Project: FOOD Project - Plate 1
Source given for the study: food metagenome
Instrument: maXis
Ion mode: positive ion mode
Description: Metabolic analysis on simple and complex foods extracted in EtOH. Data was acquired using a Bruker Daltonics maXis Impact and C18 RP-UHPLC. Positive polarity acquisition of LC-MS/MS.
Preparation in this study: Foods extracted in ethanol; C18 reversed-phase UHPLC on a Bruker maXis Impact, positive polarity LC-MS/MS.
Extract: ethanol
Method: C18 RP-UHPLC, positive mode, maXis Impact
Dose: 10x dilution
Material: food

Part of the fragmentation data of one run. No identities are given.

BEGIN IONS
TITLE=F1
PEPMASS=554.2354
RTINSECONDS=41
329.1407 3
328.1394 20
311.1318 17
310.1287 100
293.1196 5
292.1181 24
282.1334 3
264.1230 12
178.0869 5
166.0856 10
120.0810 3
END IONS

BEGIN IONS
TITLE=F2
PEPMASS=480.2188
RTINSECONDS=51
460.2259 11
443.2178 5
442.2202 29
427.1886 4
426.1909 6
424.2053 12
408.1779 4
398.1946 3
396.1723 10
395.1996 4
394.1978 30
343.1490 7
316.1868 4
313.1017 4
299.1558 3
295.1655 15
283.0933 10
251.1395 5
248.1495 7
247.1468 9
234.1324 13
230.1392 14
217.1187 27
216.1232 100
215.1356 5
212.1288 4
199.1120 7
198.1116 29
194.1188 3
181.1084 4
180.1031 10
164.1067 5
150.0919 10
127.0399 3
126.0922 4
114.0919 4
END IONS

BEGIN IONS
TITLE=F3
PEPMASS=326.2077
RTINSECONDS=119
308.1626 5
283.1243 10
265.1153 7
229.1553 9
221.1285 8
217.1170 7
214.1291 7
213.1231 100
183.1503 5
175.1218 6
132.0787 8
116.0718 26
105.0620 7
86.0978 10
70.0662 33
END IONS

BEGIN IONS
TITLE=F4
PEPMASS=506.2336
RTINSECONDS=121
488.2256 11
487.2408 8
470.2151 42
469.2313 23
468.2383 11
452.2070 22
423.1945 13
422.1904 52
421.2061 21
327.1770 8
326.1756 19
311.1266 23
310.1466 20
309.1445 100
293.1165 8
291.0957 8
269.1137 17
267.1343 26
263.1045 18
248.1493 10
239.1427 8
232.0827 19
231.1372 8
231.0987 17
230.1382 48
230.0825 10
229.1550 69
214.1076 9
214.0700 13
213.1246 18
213.0855 9
212.1268 10
209.1269 8
155.0822 12
126.0544 9
70.0653 9
END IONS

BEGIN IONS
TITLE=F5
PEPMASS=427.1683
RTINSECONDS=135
427.1689 100
409.1601 8
407.1776 6
407.1186 5
391.1497 6
390.1753 6
389.1736 20
371.1608 6
341.1345 10
340.1300 34
337.1401 13
315.0823 9
314.0859 43
296.0778 21
295.1165 6
278.0752 7
265.1153 9
263.1381 7
260.0712 7
259.0917 7
250.0793 6
230.1377 16
217.1183 6
214.1079 8
212.1281 9
210.0916 5
205.0968 12
196.0976 7
188.0702 28
174.0755 5
164.1092 6
159.0936 7
156.0668 6
146.0602 7
140.0693 9
130.0644 9
END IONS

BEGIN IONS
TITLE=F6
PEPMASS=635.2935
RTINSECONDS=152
388.1739 5
387.1776 18
370.1703 4
369.1668 13
352.1555 3
351.1541 24
340.1595 3
339.1565 13
333.1440 3
322.1475 3
321.1439 14
255.1345 2
253.1218 6
244.1345 5
243.1335 58
232.1155 13
231.1129 100
215.0883 4
214.0854 33
209.1257 2
197.1275 6
192.0662 9
189.0755 2
188.0697 11
159.0991 5
158.0962 41
END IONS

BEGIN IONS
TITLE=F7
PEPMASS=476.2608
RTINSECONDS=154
476.2661 4
459.2503 4
458.2505 7
441.2407 7
440.2378 25
422.2296 7
420.2089 5
393.2282 5
392.2198 25
341.1725 5
295.1674 11
293.1525 4
277.1541 6
251.1425 4
247.1445 12
245.1883 6
234.1311 8
232.1168 5
231.1129 9
217.1266 14
217.1015 4
216.1230 100
215.1375 14
214.0862 4
213.1254 5
198.1112 21
195.1105 7
182.1182 4
181.1078 4
180.1031 13
158.0964 13
150.0898 8
138.0531 5
96.0433 4
84.0819 5
70.0673 5
END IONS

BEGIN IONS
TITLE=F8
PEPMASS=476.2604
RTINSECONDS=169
474.2321 4
459.1792 5
458.2562 7
441.2395 11
440.2377 22
422.2290 9
393.2180 6
392.2160 30
341.1604 5
331.1326 4
329.1127 5
323.1578 4
317.1675 5
314.2130 5
299.1603 6
295.1649 10
279.1334 5
267.1349 5
251.1422 8
247.1391 5
245.1107 5
234.1342 13
230.1384 11
217.1259 14
216.1223 100
215.1377 26
213.1197 11
204.0857 7
198.1116 29
188.0726 4
180.1020 10
164.1039 4
150.0928 11
138.0549 4
116.0701 7
70.0670 11
END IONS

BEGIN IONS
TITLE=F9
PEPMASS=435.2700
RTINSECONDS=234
419.1688 7
400.2536 8
399.2488 27
381.2401 12
371.2540 4
352.2306 18
351.2286 52
325.2123 5
310.0884 6
309.0870 48
308.1015 8
292.0807 4
291.0772 16
286.1645 14
282.0977 7
281.0931 56
277.1885 11
273.2132 4
271.0579 26
264.0851 11
263.0812 67
248.1513 6
238.1452 12
231.1418 15
230.1381 100
214.1443 5
212.1277 36
196.1329 17
194.1198 11
168.1020 7
165.1085 4
164.1063 27
160.1343 14
120.0851 5
86.0971 8
84.0805 5
END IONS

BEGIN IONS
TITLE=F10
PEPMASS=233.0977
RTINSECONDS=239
219.0839 6
217.0781 13
216.0678 17
207.0899 34
206.0843 100
205.0764 54
204.0685 21
201.0075 8
193.0735 7
192.0677 13
191.0750 7
190.0597 9
189.0080 12
181.0807 7
180.0792 32
179.0553 7
178.0640 9
177.0563 7
175.1198 11
170.9975 7
158.0972 6
130.0992 24
128.9868 13
116.9872 7
116.0703 18
98.9752 26
70.0665 14
END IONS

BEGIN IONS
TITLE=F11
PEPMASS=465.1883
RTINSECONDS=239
465.1890 36
450.1331 6
448.1715 8
430.1541 10
408.0848 6
406.1387 12
405.1525 6
388.1208 6
385.2103 9
384.1462 8
374.1125 5
368.0932 13
368.0576 10
367.0906 73
349.0784 11
334.1050 5
333.0965 7
327.1003 24
316.1055 8
311.0916 8
310.0899 20
309.0872 100
308.1042 10
291.0775 35
282.0955 7
281.0912 55
278.0641 5
277.0566 22
264.0829 12
263.0804 67
247.0823 8
230.1377 26
206.0806 5
194.1161 8
164.1053 8
70.0670 6
END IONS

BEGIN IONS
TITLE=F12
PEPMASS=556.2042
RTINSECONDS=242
556.2077 6
554.3032 5
554.2458 9
553.2617 5
442.1425 10
441.1409 31
424.1512 7
424.1244 5
423.1277 14
414.1465 12
413.1443 50
397.1225 14
396.1191 66
395.1341 27
379.1118 13
378.1079 34
376.1160 5
370.1393 7
347.1137 12
345.1082 7
344.1175 5
328.1024 12
327.0969 45
326.1129 13
311.0974 5
310.0907 17
309.0864 100
292.0815 5
291.0780 9
255.0768 5
196.0617 31
120.0812 5
END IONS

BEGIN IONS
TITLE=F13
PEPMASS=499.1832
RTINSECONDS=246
483.2057 6
481.1697 7
385.1247 17
384.1188 20
384.0690 6
367.1154 5
366.1092 18
358.1216 6
357.1281 29
356.1252 100
339.1169 17
338.1136 45
328.0974 13
327.0960 48
310.0899 25
309.0866 92
299.1024 15
291.0759 15
281.0863 7
267.1031 8
266.0939 14
255.0704 16
222.1124 10
194.1170 18
148.1115 6
138.0594 6
116.0715 8
END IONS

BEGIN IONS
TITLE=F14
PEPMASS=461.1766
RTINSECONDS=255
430.1581 5
429.1543 14
428.1453 68
411.1354 4
410.1340 32
384.1176 6
382.1399 7
380.1224 7
329.1116 4
328.1010 20
327.0976 100
313.0831 3
310.0872 7
309.0867 32
301.1109 3
300.1064 11
299.1031 81
297.0720 5
291.0743 4
283.0728 8
282.0944 4
281.0919 20
279.0774 6
265.0860 3
265.0585 4
264.0856 4
263.0824 11
255.0771 4
251.0827 10
237.0676 7
235.0862 3
213.0670 7
195.0535 3
170.0597 4
130.0633 3
120.0818 4
END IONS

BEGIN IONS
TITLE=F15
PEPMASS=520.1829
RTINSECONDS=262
406.1154 4
405.1199 11
387.1069 4
379.1315 2
378.1284 18
377.1238 74
361.1005 6
360.0990 27
359.1141 9
342.0858 2
310.0900 27
309.0873 100
308.1033 7
292.0826 3
291.0759 19
290.0905 3
282.0969 7
281.0922 42
264.0850 6
263.0822 43
197.0631 2
196.0609 24
END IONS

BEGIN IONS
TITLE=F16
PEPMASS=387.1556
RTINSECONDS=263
357.1317 7
356.1336 24
355.1286 100
338.1185 5
337.1163 25
328.1383 11
327.1341 42
311.1021 11
310.1258 4
309.1235 20
309.0882 19
293.0901 5
292.0779 7
291.0752 54
281.0960 4
280.1205 6
279.1127 30
279.0773 17
264.0872 7
263.0808 35
261.0690 5
255.0725 4
251.0862 8
250.1103 10
247.0839 5
237.0672 7
235.0859 11
233.0722 5
229.0616 7
222.0782 5
221.0721 17
213.0669 7
211.0519 8
185.0729 4
183.0544 3
158.0999 5
END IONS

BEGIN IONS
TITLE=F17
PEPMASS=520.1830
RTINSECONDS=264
406.1198 3
405.1203 12
387.1090 4
379.1305 3
378.1258 15
377.1247 60
361.1030 5
360.0991 24
359.1120 8
310.0900 17
309.0870 100
308.1053 8
292.0790 3
291.0762 18
290.0925 2
282.0953 6
281.0924 41
264.0863 5
263.0808 30
197.0630 2
196.0601 17
END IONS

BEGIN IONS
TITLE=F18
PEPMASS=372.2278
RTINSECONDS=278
363.0378 5
355.1260 4
226.0874 4
210.0914 5
197.0744 4
196.0739 13
186.1456 4
185.1077 23
184.0782 6
182.0985 4
170.0949 19
170.0600 9
169.0814 5
168.0818 18
159.0982 13
158.0967 100
156.0806 5
144.0821 16
143.0698 10
142.1067 6
141.1016 45
113.1085 12
END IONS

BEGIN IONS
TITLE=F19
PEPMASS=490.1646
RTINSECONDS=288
460.1374 6
459.1411 20
458.1382 69
441.1323 5
440.1290 14
414.1141 3
413.1372 2
412.1308 5
410.1226 6
364.1310 2
329.1046 2
328.1014 23
327.0973 95
310.0898 7
309.0872 26
301.1065 2
300.1057 20
299.1025 100
291.0781 5
283.0711 6
282.0951 5
281.0920 27
279.0760 8
265.0596 3
263.0809 5
255.0759 3
252.0868 3
251.0817 13
238.0724 3
237.0651 5
235.0873 4
233.0711 3
225.0654 3
222.0780 3
213.0655 5
195.0552 4
END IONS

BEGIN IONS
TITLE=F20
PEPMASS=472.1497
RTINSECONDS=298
472.1503 9
441.1859 6
440.1813 26
426.1496 4
422.1720 3
394.1778 8
392.1542 3
328.1031 5
327.0972 29
310.0933 6
309.0866 42
300.1073 6
299.1021 35
291.0774 7
290.0961 3
283.0685 3
282.0949 13
281.0921 45
279.0742 2
265.0858 3
264.0850 19
263.0816 100
251.0791 5
235.0846 3
213.0657 3
206.0850 3
195.0585 2
END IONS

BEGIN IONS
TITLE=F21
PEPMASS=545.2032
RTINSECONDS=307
545.2041 3
515.1819 6
514.1802 27
513.1771 100
496.1731 8
495.1655 16
469.1572 4
468.1751 3
467.1738 18
466.1549 3
465.1582 9
431.1704 2
328.0988 16
327.0984 77
326.1126 4
310.0913 4
309.0889 15
301.1061 3
300.1058 13
299.1024 44
283.0746 8
282.0970 6
281.0943 13
279.0781 6
251.0816 6
211.0853 3
188.0711 3
END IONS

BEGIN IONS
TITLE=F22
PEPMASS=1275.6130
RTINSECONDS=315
458.3711 4
457.3663 10
440.3586 3
439.3578 14
422.3528 4
421.3483 11
403.3380 2
333.1071 4
332.1066 9
331.1028 64
271.0809 19
229.0718 3
211.0598 9
177.1624 2
177.0387 3
170.0529 9
169.0490 100
163.0616 6
159.0284 5
145.0497 3
141.0171 8
139.0385 5
127.0378 8
109.0282 33
END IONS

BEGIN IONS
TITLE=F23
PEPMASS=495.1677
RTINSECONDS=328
495.1634 12
451.0741 12
450.1628 4
449.1570 5
433.1573 4
431.1570 5
323.0286 5
310.0889 10
309.0878 49
305.0166 5
291.0741 12
282.0984 11
281.0915 53
264.0836 10
263.0811 100
206.0862 6
189.0085 6
188.0696 5
END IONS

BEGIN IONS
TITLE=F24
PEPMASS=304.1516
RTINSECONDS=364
302.3042 100
302.2333 5
284.2977 13
137.0615 4
106.0883 9
88.0763 9
END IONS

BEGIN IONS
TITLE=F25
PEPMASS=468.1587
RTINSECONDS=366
468.1577 8
420.1539 4
394.1218 6
310.0879 8
309.0868 34
291.0775 12
282.0946 10
281.0903 56
265.0855 3
264.0819 17
263.0815 100
247.0854 3
235.0856 8
206.0831 5
184.0734 5
END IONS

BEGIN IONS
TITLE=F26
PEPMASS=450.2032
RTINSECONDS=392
450.2002 10
377.1646 3
376.1658 6
310.0887 9
309.0871 35
291.0782 8
283.2812 3
282.2799 40
282.0955 7
281.0925 43
264.0843 21
263.0808 100
206.0829 5
175.1237 6
END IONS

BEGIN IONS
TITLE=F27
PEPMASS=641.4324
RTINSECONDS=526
641.4378 100
389.2446 8
117.0899 5
END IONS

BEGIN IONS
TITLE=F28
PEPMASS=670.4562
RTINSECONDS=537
670.4575 100
563.3760 7
505.3416 6
447.2830 6
389.2527 6
81.0315 7
END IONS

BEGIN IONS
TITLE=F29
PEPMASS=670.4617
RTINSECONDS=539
670.4574 100
621.4214 5
564.3853 4
563.3716 4
505.3304 14
447.2950 10
389.2489 5
186.1223 3
175.1328 7
157.1038 4
117.0918 5
END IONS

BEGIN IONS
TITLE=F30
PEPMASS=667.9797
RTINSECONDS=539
563.3828 77
505.3365 50
447.2917 92
389.2461 53
313.2003 37
233.1808 57
215.1471 47
175.1338 43
117.0920 100
END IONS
